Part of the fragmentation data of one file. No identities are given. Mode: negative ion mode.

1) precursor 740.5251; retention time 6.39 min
tall at m/z 740.5255.

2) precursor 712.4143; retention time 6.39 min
short at m/z 101.0245, 145.9630.
medium at m/z 179.0561, 181.0717, 404.1865, 490.2598, 622.4174, 659.3989, 660.3936, 661.3962, 670.4304, 687.4202.
tall at m/z 202.0788, 658.3958, 668.4246, 669.4277, 685.4146, 686.4175.

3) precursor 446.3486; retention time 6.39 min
tall at m/z 446.3486.

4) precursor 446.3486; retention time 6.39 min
tall at m/z 446.3492.

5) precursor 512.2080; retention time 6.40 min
tall at m/z 512.2079.

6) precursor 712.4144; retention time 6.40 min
medium at m/z 202.0788, 341.2194, 622.4190.
tall at m/z 88.9881, 712.4082.

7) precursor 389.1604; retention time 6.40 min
tall at m/z 389.1604.

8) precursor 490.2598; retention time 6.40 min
tall at m/z 490.2599.

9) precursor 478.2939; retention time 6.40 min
tall at m/z 478.2939.

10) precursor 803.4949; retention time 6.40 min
short at m/z 202.0788, 296.1977.
medium at m/z 397.2450, 398.2483, 695.4717, 697.4778.
tall at m/z 696.4746, 740.5015, 803.4968.

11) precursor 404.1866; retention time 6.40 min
tall at m/z 404.1867.

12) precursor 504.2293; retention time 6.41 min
tall at m/z 504.2293.

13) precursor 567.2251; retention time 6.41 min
tall at m/z 567.2250.

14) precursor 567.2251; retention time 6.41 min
medium at m/z 202.0788, 281.2485, 282.2516, 339.1008, 506.3247, 507.3293.
tall at m/z 61.9884, 408.1715, 504.2293.

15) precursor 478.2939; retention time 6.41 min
tall at m/z 281.2489, 478.2942.

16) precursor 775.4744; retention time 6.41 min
short at m/z 143.0463, 270.2191, 297.2192.
medium at m/z 296.1983, 696.4754.
tall at m/z 397.2457, 695.4723, 739.4988, 775.4752.

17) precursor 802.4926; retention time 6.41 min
short at m/z 480.3010.
medium at m/z 776.4772, 777.4730, 778.4746.
tall at m/z 478.2940, 479.2973, 775.4744, 802.4932.

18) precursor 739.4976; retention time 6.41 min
tall at m/z 739.4976.

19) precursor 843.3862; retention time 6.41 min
short at m/z 147.0327, 148.0406, 284.0567, 422.1978.
medium at m/z 285.0644, 351.1112, 353.1268, 420.1818, 488.2446.
tall at m/z 175.0278, 176.0354.

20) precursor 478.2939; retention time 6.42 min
tall at m/z 281.2485, 478.2935.

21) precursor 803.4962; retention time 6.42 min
short at m/z 202.0788, 256.2362, 296.1985.
medium at m/z 255.2331, 279.2334, 280.2368, 397.2450, 398.2484, 695.4721, 697.4782, 742.5400.
tall at m/z 696.4748, 740.5018, 743.5430, 803.4998.

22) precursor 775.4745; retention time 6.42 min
short at m/z 143.0464, 297.2190.
medium at m/z 296.1982, 696.4750.
tall at m/z 397.2458, 695.4725, 739.4988, 775.4754.

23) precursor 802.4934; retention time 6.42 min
short at m/z 297.2193, 740.5008.
medium at m/z 202.0788, 255.2328, 296.1979, 397.2451, 696.4745, 743.5435.
tall at m/z 279.2331, 695.4711, 739.4976, 742.5389.

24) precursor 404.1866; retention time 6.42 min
tall at m/z 404.1866.

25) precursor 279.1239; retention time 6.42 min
tall at m/z 279.1239.

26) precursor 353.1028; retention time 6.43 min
tall at m/z 353.1028.

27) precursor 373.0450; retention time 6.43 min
tall at m/z 225.0071, 357.0135, 373.0462.

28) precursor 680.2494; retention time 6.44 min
tall at m/z 680.2490.

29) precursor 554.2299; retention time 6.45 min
medium at m/z 202.0788.
tall at m/z 61.9884.

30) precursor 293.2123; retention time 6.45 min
tall at m/z 293.2123.

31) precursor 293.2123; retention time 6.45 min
medium at m/z 202.0788.
tall at m/z 293.2122.

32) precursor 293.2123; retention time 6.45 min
medium at m/z 202.0788.
tall at m/z 293.2125.

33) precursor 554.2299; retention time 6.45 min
medium at m/z 202.0788.
tall at m/z 61.9884.

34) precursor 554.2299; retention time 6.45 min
medium at m/z 202.0788.
tall at m/z 61.9884.

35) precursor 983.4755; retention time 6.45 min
tall at m/z 983.4755.

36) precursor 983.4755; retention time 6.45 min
short at m/z 202.0788.
medium at m/z 379.1090, 422.1639, 492.2376.
tall at m/z 491.2348.

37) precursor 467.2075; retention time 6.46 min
tall at m/z 467.2075.

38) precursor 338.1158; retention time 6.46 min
tall at m/z 338.1159.

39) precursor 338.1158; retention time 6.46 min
short at m/z 159.0445, 174.0315, 241.0499, 266.0573, 306.0884, 309.1118, 310.1199.
medium at m/z 121.0290, 122.0369, 133.0290, 181.0651, 224.0470, 225.0547, 269.0446, 293.1171.
tall at m/z 175.0757, 321.1121, 338.1151.

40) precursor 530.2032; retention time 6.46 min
tall at m/z 527.2108, 528.2141, 530.2032.

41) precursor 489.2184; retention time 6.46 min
tall at m/z 489.2184.

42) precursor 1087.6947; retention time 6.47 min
short at m/z 282.2517.
medium at m/z 224.0692, 507.3318, 567.3491, 1087.6942.
tall at m/z 281.2484, 506.3249, 566.3460.

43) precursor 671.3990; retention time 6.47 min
medium at m/z 152.9957, 202.0788, 255.2329, 391.2251, 483.3552, 608.4028.
tall at m/z 671.3899.

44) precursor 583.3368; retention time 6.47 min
medium at m/z 202.0788.
tall at m/z 61.9885, 583.3370.

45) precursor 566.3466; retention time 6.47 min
short at m/z 557.3209.
tall at m/z 566.3466.

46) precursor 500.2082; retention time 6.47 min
tall at m/z 500.2081.

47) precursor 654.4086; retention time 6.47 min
tall at m/z 654.4087.

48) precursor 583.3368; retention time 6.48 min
short at m/z 506.3251.
tall at m/z 61.9885, 583.3369.

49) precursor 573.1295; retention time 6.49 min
tall at m/z 202.0788, 573.1293.

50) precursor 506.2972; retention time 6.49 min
tall at m/z 506.2974.

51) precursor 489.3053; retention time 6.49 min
tall at m/z 489.3055.

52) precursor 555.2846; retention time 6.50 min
tall at m/z 555.2846.

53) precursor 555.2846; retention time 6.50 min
medium at m/z 225.0074.
tall at m/z 555.2825.

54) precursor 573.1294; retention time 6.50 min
tall at m/z 573.1294.

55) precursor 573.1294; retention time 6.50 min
tall at m/z 202.0788, 573.1293.

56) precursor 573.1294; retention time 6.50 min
tall at m/z 202.0788, 573.1291.

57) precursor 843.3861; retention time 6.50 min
tall at m/z 843.3864.

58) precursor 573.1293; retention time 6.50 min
tall at m/z 572.7949, 573.1296.

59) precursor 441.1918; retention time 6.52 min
tall at m/z 441.1918.

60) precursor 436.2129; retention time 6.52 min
tall at m/z 436.2129.
